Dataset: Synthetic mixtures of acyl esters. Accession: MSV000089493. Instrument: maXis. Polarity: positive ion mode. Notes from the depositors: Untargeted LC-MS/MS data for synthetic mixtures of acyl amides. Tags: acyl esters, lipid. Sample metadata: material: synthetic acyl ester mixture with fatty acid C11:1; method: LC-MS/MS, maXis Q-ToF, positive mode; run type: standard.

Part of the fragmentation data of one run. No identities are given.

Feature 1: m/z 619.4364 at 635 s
strong (>30%): 619.4391
medium (5-30%): 616.5563 355.3676 338.3412
weak (<5%): 617.5444 617.4705 617.4023 617.3109 558.0168 540.0036 356.3683 329.1581 310.3010 307.1573 209.0775

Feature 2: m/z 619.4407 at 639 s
strong (>30%): 619.4403 355.3693 338.3424
medium (5-30%): 617.4255 616.5687 540.0020 356.3723 339.3478
weak (<5%): 617.3757 617.3429 558.0085 477.9843 455.9911 338.2795 329.1627 307.1497 247.1700 237.1093 209.0808 197.0744 195.0976 193.0822 181.0861

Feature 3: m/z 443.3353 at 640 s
strong (>30%): 443.3354
weak (<5%): 441.3216 441.2917 251.1294 237.1152 211.0981 197.0781 183.0661 181.0826

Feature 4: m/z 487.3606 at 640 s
strong (>30%): 487.3609
medium (5-30%): 485.3328
weak (<5%): 197.0786 179.0656

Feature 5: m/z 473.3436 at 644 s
strong (>30%): 473.3452
medium (5-30%): 471.3334
weak (<5%): 179.0664 163.0710

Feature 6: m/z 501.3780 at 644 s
strong (>30%): 501.3771
medium (5-30%): 195.0970
weak (<5%): 499.2426 253.1449 209.0778 197.0822

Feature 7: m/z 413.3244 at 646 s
strong (>30%): 413.3217
medium (5-30%): 209.0754
weak (<5%): 337.1602 255.1178

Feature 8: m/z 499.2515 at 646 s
strong (>30%): 497.2644 295.1507 209.0748 195.0971 193.0834 191.0661 181.0844 179.0674
medium (5-30%): 497.2357 251.1303

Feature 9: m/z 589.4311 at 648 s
strong (>30%): 589.4293
medium (5-30%): 587.4506 587.3990 193.0840
weak (<5%): 587.4959 255.1149 197.0757 181.0845

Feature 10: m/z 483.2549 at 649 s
strong (>30%): 483.2541 481.2727 351.1822 323.1748 295.1543 293.1720 293.1371 237.1111 223.0960 222.1225 209.0778 195.1002 193.0816 181.0867 179.0645 177.0861 165.0502 163.0734

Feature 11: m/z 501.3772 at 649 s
strong (>30%): 501.3769
medium (5-30%): 499.3603 197.0767
weak (<5%): 237.1081 223.0891 181.0815

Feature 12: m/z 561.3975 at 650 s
strong (>30%): 561.3954
medium (5-30%): 559.3918
weak (<5%): 559.3353 501.2735 295.1486 223.0975 165.0886

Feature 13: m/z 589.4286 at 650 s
strong (>30%): 589.4297
medium (5-30%): 587.4802
weak (<5%): 587.3935 329.1670 265.1038

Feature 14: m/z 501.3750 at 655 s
strong (>30%): 501.3752
medium (5-30%): 181.0834
weak (<5%): 499.2456 253.1083 239.1275 237.1085 223.0980 197.0777 177.0872

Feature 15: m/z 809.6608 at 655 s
strong (>30%): 809.6633
medium (5-30%): 625.5166 488.3781 487.3772
weak (<5%): 767.6163 627.5233 626.5170 489.3805 345.2768 303.2237 235.1310 235.0949 207.1357

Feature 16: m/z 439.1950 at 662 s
strong (>30%): 437.2350
medium (5-30%): 381.1890 295.1527 293.1371 267.1199 255.1218 253.1375 251.1252 239.0915 237.1099 225.0694 211.0953 209.0808 197.0767 195.0969 193.0824 181.0840 179.0665 169.0434 165.0538 163.0709
weak (<5%): 177.0869

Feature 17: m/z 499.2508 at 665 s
strong (>30%): 226.9518 158.9636
medium (5-30%): 159.9680
weak (<5%): 184.8877

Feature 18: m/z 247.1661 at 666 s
strong (>30%): 148.0854
medium (5-30%): 206.1392 189.1129 167.9947 165.1139 149.0863
weak (<5%): 190.1000 166.1176
